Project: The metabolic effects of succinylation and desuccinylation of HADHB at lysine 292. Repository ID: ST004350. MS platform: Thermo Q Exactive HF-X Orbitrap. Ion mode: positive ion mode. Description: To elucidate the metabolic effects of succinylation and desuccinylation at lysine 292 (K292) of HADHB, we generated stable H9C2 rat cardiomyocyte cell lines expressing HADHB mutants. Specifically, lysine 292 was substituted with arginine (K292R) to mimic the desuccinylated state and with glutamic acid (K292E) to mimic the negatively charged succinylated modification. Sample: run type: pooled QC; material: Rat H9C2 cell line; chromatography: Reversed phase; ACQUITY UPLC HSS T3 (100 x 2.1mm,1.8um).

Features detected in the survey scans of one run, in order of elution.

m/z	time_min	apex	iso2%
302.208	2.75	1.3e6	-
279.495	2.75	7.2e5	-
341.606	2.76	9.1e6	-
245.186	2.76	7.7e6	-
773.335	2.76	5.1e6	-
667.091	2.76	3.7e6	-
456.846	2.76	1.3e6	-
456.645	2.76	1.2e6	-
284.816	2.76	1.2e6	-
457.045	2.76	1.0e6	-
329.219	2.76	9.2e5	-
426.755	2.78	5.0e6	-
341.807	2.78	4.8e6	-
574.295	2.78	2.1e6	-
666.842	2.78	2.0e6	-
478.913	2.78	1.8e6	-
574.895	2.78	1.8e6	-
641.826	2.78	1.6e6	-
342.007	2.78	1.6e6	-
311.515	2.78	1.1e6	-
351.167	2.78	8.5e5	-
426.504	2.79	5.3e6	-
325.669	2.79	3.2e6	-
574.495	2.79	2.5e6	-
279.185	2.79	2.0e6	-
574.694	2.79	2.0e6	-
227.145	2.79	1.4e6	-
517.021	2.79	9.3e5	-
129.102	2.80	8.3e6	-
827.752	2.80	4.0e6	-
694.927	2.80	2.9e6	-
619.070	2.80	2.9e6	-
641.572	2.80	2.6e6	-
615.567	2.80	2.2e6	-
641.703	2.80	2.0e6	-
615.815	2.80	1.9e6	-
156.102	2.80	1.8e6	-
78.896	2.80	1.6e6	-
478.745	2.80	1.5e6	-
694.645	2.80	1.5e6	-
619.821	2.80	1.5e6	-
612.562	2.80	1.4e6	-
517.272	2.80	1.4e6	-
78.864	2.80	1.1e6	-
608.313	2.80	1.1e6	-
615.692	2.82	1.8e6	-
699.646	2.82	1.6e6	-
617.569	2.82	1.4e6	-
78.912	2.82	1.1e6	-
707.929	2.82	1.1e6	-
155.357	2.82	9.9e5	-
155.326	2.82	9.3e5	-
158.097	2.82	8.8e5	-
205.097	2.82	8.7e5	-
619.318	2.83	5.9e6	-
619.190	2.83	3.6e6	-
695.074	2.83	3.1e6	-
275.142	2.83	2.5e6	-
307.143	2.83	2.1e6	-
512.962	2.83	2.0e6	-
615.942	2.83	1.7e6	-
265.511	2.83	1.5e6	-
369.190	2.83	1.5e6	-
254.115	2.83	1.2e6	-
733.087	2.83	1.2e6	-
78.883	2.83	8.1e5	-
155.388	2.83	7.7e5	-
155.295	2.83	7.4e5	-
177.479	2.83	7.3e5	-
552.731	2.84	6.9e6	-
828.594	2.84	6.1e6	-
365.156	2.84	3.6e6	-
552.842	2.84	3.6e6	-
612.315	2.84	2.1e6	-
78.880	2.84	1.7e6	-
551.286	2.84	1.5e6	-
689.356	2.84	1.4e6	-
78.928	2.84	7.6e5	-
177.164	2.84	7.3e5	-
827.918	2.85	8.0e6	-
320.723	2.85	7.1e6	-
552.174	2.85	4.2e6	-
622.195	2.85	2.7e6	-
594.438	2.85	2.0e6	-
612.190	2.85	1.9e6	-
703.639	2.85	1.6e6	-
641.451	2.85	1.5e6	-
614.186	2.85	1.3e6	-
248.181	2.85	1.2e6	-
155.364	2.85	7.3e5	-
112.896	2.85	7.1e5	-
406.164	2.87	7.8e6	-
302.472	2.87	3.8e6	-
707.646	2.87	1.7e6	-
778.404	2.87	1.7e6	-
417.739	2.87	1.3e6	-
594.430	2.87	1.1e6	-
78.867	2.87	7.8e5	-
828.760	2.88	4.9e6	-
619.442	2.88	2.2e6	-
144.982	2.88	2.0e6	-
417.492	2.88	2.0e6	-
495.766	2.88	1.9e6	-
138.066	2.88	1.7e6	-
710.941	2.88	1.6e6	-
337.194	2.88	1.3e6	-
247.075	2.88	1.2e6	-
256.264	2.88	1.1e6	-
624.033	2.88	1.1e6	-
251.000	2.88	1.0e6	-
206.992	2.88	8.6e5	-
155.333	2.88	8.5e5	-
98.981	2.88	7.4e5	-
681.354	2.89	2.9e6	-
190.090	2.89	2.8e6	-
140.073	2.89	2.4e6	-
703.792	2.89	1.3e6	-
268.998	2.89	8.8e5	-
245.186	2.90	8.1e6	-
312.164	2.90	4.3e6	-
383.889	2.90	4.0e6	-
431.828	2.90	3.1e6	-
777.741	2.90	2.1e6	-
680.925	2.90	2.0e6	-
393.724	2.90	1.8e6	-
681.497	2.90	1.2e6	-
336.858	2.90	1.1e6	-
614.439	2.90	9.1e5	-
302.145	2.90	8.6e5	-
125.060	2.90	8.5e5	-
624.176	2.90	8.4e5	-
538.531	2.92	8.4e6	-
84.081	2.92	8.2e6	-
431.628	2.92	8.0e6	-
538.780	2.92	7.7e6	-
354.145	2.92	7.4e6	-
84.045	2.92	7.0e6	-
425.483	2.92	5.3e6	-
425.735	2.92	4.4e6	-
754.414	2.92	4.2e6	-
596.309	2.92	3.6e6	-
297.159	2.92	3.6e6	-
681.211	2.92	3.0e6	-
245.137	2.92	2.4e6	-
566.972	2.92	2.2e6	-
717.706	2.92	2.2e6	-
393.475	2.92	2.0e6	-
681.068	2.92	2.0e6	-
596.434	2.92	1.7e6	-
336.225	2.92	1.7e6	-
387.729	2.92	1.5e6	-
160.133	2.92	9.2e5	-
201.111	2.92	8.4e5	-
222.112	2.92	8.0e5	-
550.950	2.92	7.6e5	-
158.096	2.92	7.3e5	-
828.085	2.93	4.7e6	-
596.185	2.93	4.2e6	-
754.158	2.93	2.7e6	-
386.235	2.93	2.5e6	-
470.298	2.93	2.5e6	-
387.478	2.93	2.3e6	-
624.327	2.93	2.2e6	-
138.091	2.93	2.2e6	-
415.267	2.93	1.5e6	-
478.235	2.93	1.1e6	-
113.071	2.93	8.8e5	-
596.060	2.94	3.9e6	-
180.066	2.94	3.2e6	-
595.811	2.94	1.6e6	-
695.212	2.94	1.3e6	-
223.154	2.94	1.2e6	-
240.123	2.94	1.1e6	-
146.980	2.94	9.3e5	-
223.095	2.94	9.2e5	-
753.902	2.95	2.2e6	-
96.922	2.95	8.6e5	-
379.224	2.97	6.5e6	-
706.515	2.97	1.8e6	-
592.932	2.97	1.2e6	-
617.946	2.98	9.3e6	-
420.994	2.98	7.0e6	-
262.111	2.98	6.6e6	-
421.244	2.98	6.2e6	-
285.157	2.98	5.6e6	-
549.620	2.98	4.2e6	-
595.936	2.98	4.0e6	-
560.991	2.98	3.0e6	-
105.034	2.98	2.3e6	-
931.482	2.98	1.8e6	-
435.498	2.98	1.2e6	-
435.748	2.98	1.2e6	-
271.077	2.98	1.2e6	-
706.657	2.98	7.6e5	-
706.225	2.99	4.2e6	-
617.699	2.99	3.3e6	-
406.747	2.99	1.8e6	-
419.316	2.99	9.1e5	-
427.233	2.99	8.6e5	-
129.055	2.99	7.9e5	-
